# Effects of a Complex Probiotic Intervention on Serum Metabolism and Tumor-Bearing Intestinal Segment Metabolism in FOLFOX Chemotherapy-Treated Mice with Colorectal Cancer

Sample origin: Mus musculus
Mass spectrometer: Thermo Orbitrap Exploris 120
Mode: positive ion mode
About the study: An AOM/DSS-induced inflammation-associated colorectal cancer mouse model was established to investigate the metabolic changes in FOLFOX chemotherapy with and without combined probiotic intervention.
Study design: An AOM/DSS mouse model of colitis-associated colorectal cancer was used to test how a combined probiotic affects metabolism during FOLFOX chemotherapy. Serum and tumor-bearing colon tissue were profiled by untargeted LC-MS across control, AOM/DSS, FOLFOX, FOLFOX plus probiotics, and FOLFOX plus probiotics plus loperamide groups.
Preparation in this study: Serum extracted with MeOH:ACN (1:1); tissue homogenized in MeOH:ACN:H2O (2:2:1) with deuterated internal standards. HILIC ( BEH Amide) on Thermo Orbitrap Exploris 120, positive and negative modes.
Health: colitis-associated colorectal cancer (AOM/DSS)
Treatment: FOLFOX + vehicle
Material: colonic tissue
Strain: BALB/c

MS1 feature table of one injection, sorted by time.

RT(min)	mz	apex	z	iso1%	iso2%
1.38	772.583	2.9e5	1	40	-
1.38	524.334	2.5e5	-	-	-
1.38	87.400	2.3e5	-	-	-
1.38	502.389	2.1e5	-	-	-
1.38	84.397	2.0e5	-	-	-
1.38	90.067	1.9e5	-	-	-
1.38	636.423	1.8e5	-	-	-
1.38	488.373	1.7e5	-	-	-
1.39	734.569	2.3e6	1	46	-
1.39	808.583	2.1e6	1	50	-
1.39	806.568	1.9e6	1	51	-
1.39	353.232	1.5e6	-	-	-
1.39	834.600	1.1e6	1	52	-
1.39	576.236	7.8e5	1	29	13
1.39	746.605	7.4e5	1	47	-
1.39	536.324	6.2e5	-	-	-
1.39	622.407	5.6e5	1	41	-
1.39	548.334	5.5e5	1	30	-
1.39	733.557	4.6e5	-	-	-
1.39	86.060	3.4e5	-	-	-
1.39	464.373	3.0e5	1	39	-
1.39	86.953	2.7e5	-	-	-
1.39	770.604	2.5e5	-	-	-
1.39	839.634	2.4e5	-	-	-
1.39	830.567	2.1e5	-	-	-
1.40	514.283	1.1e6	1	28	-
1.40	478.389	9.4e5	1	35	-
1.40	416.300	8.4e5	1	20	-
1.40	482.324	4.9e5	1	25	-
1.40	560.262	4.3e5	1	36	-
1.40	742.574	2.9e5	1	61	-
1.40	1029.573	2.3e5	-	-	-
1.40	231.076	1.9e5	-	-	-
1.40	774.598	1.8e5	-	-	-
1.40	137.070	1.8e5	-	-	-
1.40	797.586	1.6e5	-	-	-
1.40	600.315	1.6e5	-	-	-
1.41	226.082	2.2e6	1	10	-
1.41	536.265	6.8e5	1	30	-
1.41	302.088	6.4e5	-	-	-
1.41	650.321	5.9e5	1	42	-
1.41	559.342	4.8e5	-	-	-
1.41	474.358	4.7e5	1	34	-
1.41	362.121	3.8e5	-	-	-
1.41	127.073	1.8e5	-	-	-
1.42	552.239	5.9e5	1	26	-
1.42	122.071	2.6e5	-	-	-
1.42	253.093	2.4e5	-	-	-
1.42	563.265	1.8e5	-	-	-
1.43	440.373	1.5e6	1	28	-
1.43	472.342	1.3e6	1	38	-
1.43	508.303	9.0e5	1	26	-
1.43	258.144	3.8e5	-	-	-
1.43	776.557	2.4e5	-	-	-
1.43	568.243	2.3e5	-	-	-
1.44	291.049	6.9e5	-	-	-
1.44	409.198	4.5e5	-	-	-
1.44	97.039	3.9e5	-	-	-
1.44	264.038	3.5e5	-	-	-
1.44	393.224	3.3e5	-	-	-
1.44	337.085	3.3e5	-	-	-
1.44	275.075	3.0e5	-	-	-
1.44	552.269	3.0e5	-	-	-
1.44	248.064	2.6e5	-	-	-
1.45	529.293	9.1e5	-	-	-
1.45	334.100	6.9e5	-	-	-
1.45	598.431	6.6e5	1	31	-
1.45	96.922	4.1e5	-	-	-
1.45	70.029	3.9e5	-	-	-
1.45	317.189	3.9e5	-	-	-
1.45	156.040	3.4e5	-	-	-
1.45	87.055	3.4e5	-	-	-
1.45	792.551	3.3e5	1	57	-
1.45	236.018	3.1e5	-	-	-
1.45	603.386	2.9e5	-	-	-
1.45	822.540	2.5e5	1	53	-
1.45	512.268	2.5e5	-	-	-
1.45	289.139	2.2e5	-	-	-
1.45	353.352	2.1e5	-	-	-
1.45	821.528	1.9e5	-	-	-
1.45	147.055	1.7e5	-	-	-
1.45	179.081	1.7e5	-	-	-
1.45	428.342	1.6e5	-	-	-
1.46	108.055	2.5e6	-	-	-
1.46	190.050	1.0e6	-	-	-
1.46	442.389	9.3e5	1	30	-
1.46	122.081	4.7e5	-	-	-
1.46	804.551	4.5e5	1	56	-
1.46	90.055	4.0e5	-	-	-
1.46	702.541	3.1e5	-	-	-
1.46	772.525	2.9e5	-	-	-
1.46	220.044	2.8e5	-	-	-
1.46	796.581	2.6e5	-	-	-
1.46	244.079	2.2e5	-	-	-
1.46	438.358	2.1e5	-	-	-
1.46	716.522	2.0e5	1	53	-
1.46	534.250	1.7e5	-	-	-
1.46	380.261	1.7e5	-	-	-
1.46	381.264	1.7e5	-	-	-
1.48	724.527	1.0e6	1	48	20
1.48	780.551	8.5e5	1	53	-
1.48	750.542	7.5e5	1	43	-
1.48	752.557	7.1e5	1	50	18
1.48	796.525	7.1e5	1	53	-
1.48	748.527	6.0e5	1	56	-
1.48	798.539	5.7e5	1	46	-
1.48	424.305	5.1e5	1	26	-
1.48	506.287	4.4e5	1	29	-
1.48	112.896	3.8e5	-	-	-
1.48	824.556	3.7e5	1	48	32
1.48	764.522	3.6e5	-	-	-
1.48	848.556	2.5e5	1	43	-
1.48	361.991	2.3e5	-	-	-
1.48	218.989	2.2e5	-	-	-
1.48	728.558	2.1e5	-	-	-
1.48	346.017	1.8e5	-	-	-
1.48	317.153	1.7e5	-	-	-
1.48	258.023	1.7e5	-	-	-
1.48	260.053	1.7e5	-	-	-
1.49	245.186	2.2e6	1	14	-
1.49	768.552	1.1e6	-	-	-
1.49	470.325	5.2e5	1	27	-
1.49	365.134	4.6e5	-	-	-
1.49	426.387	3.7e5	-	-	-
1.49	820.524	3.4e5	-	-	-
1.49	113.046	3.0e5	-	-	-
1.49	766.536	2.7e5	-	-	-
1.49	745.556	2.6e5	-	-	-
1.49	203.015	2.3e5	-	-	-
1.50	450.357	2.1e6	1	35	-
1.50	80.948	3.3e5	-	-	-
1.50	746.567	3.2e5	-	-	-
1.50	790.537	2.6e5	1	39	-
1.50	734.280	2.0e5	-	-	-
1.50	770.510	1.8e5	-	-	-
1.51	164.057	5.6e5	-	-	-
1.51	131.081	4.1e5	-	-	-
1.51	774.541	3.2e5	-	-	-
1.52	126.066	4.9e5	-	-	-
1.52	140.118	4.8e5	-	-	-
1.52	72.081	2.6e5	-	-	-
1.52	358.277	2.1e5	-	-	-
1.52	608.392	1.9e5	-	-	-
1.52	141.006	1.8e5	-	-	-
1.53	583.339	4.6e5	1	32	-
1.53	327.336	3.9e5	-	-	-
1.53	595.380	1.6e5	-	-	-
1.54	561.356	2.1e6	1	31	-
1.54	1031.589	4.3e5	1	54	-
1.54	265.154	4.2e5	-	-	-
1.54	462.268	3.7e5	-	-	-
1.54	133.072	3.1e5	-	-	-
1.54	775.577	2.4e5	-	-	-
1.54	155.054	1.9e5	-	-	-
1.54	126.127	1.7e5	-	-	-
1.55	657.290	1.3e6	1	38	18
1.55	576.236	1.1e6	1	25	14
1.55	271.092	1.1e6	-	-	-
1.55	446.325	8.7e5	-	-	-
1.55	412.342	7.2e5	1	28	-
1.55	421.246	6.9e5	1	18	-
1.55	560.263	6.2e5	1	28	-
1.55	376.189	4.5e5	-	-	-
1.55	803.605	4.1e5	1	51	-
1.55	599.312	3.8e5	-	-	-
1.55	74.060	3.4e5	-	-	-
1.55	143.995	3.1e5	-	-	-
1.55	201.937	2.6e5	-	-	-
1.55	536.324	2.3e5	-	-	-
1.55	449.280	1.7e5	-	-	-
1.56	594.376	5.7e5	-	-	-
1.56	592.209	4.4e5	-	-	-
1.56	123.988	2.8e5	-	-	-
1.56	628.363	2.5e5	1	46	-
1.57	216.097	9.6e5	-	-	-
1.57	336.101	6.4e5	-	-	-
1.57	103.131	5.6e5	-	-	-
1.57	263.142	5.1e5	-	-	-
1.57	356.262	2.9e5	-	-	-
1.57	185.963	2.0e5	-	-	-
1.57	179.118	1.7e5	-	-	-
1.57	162.077	1.6e5	-	-	-
1.59	113.071	1.4e6	-	-	-
1.59	422.326	1.0e6	1	30	-
1.59	90.186	9.9e5	-	-	-
1.59	447.330	2.7e5	-	-	-
1.59	196.083	2.6e5	-	-	-
1.59	186.112	2.5e5	-	-	-
1.59	845.592	2.2e5	-	-	-
1.59	245.034	2.2e5	-	-	-
1.59	829.619	2.1e5	1	61	-
1.59	164.082	1.7e5	-	-	-
1.60	805.621	1.4e6	1	60	-
1.60	182.048	8.8e5	-	-	-
1.60	225.090	8.1e5	-	-	-
1.60	163.050	6.2e5	-	-	-
1.60	169.060	3.5e5	-	-	-
1.60	229.060	2.6e5	-	-	-
1.60	350.086	2.3e5	-	-	-
1.60	304.075	2.3e5	-	-	-
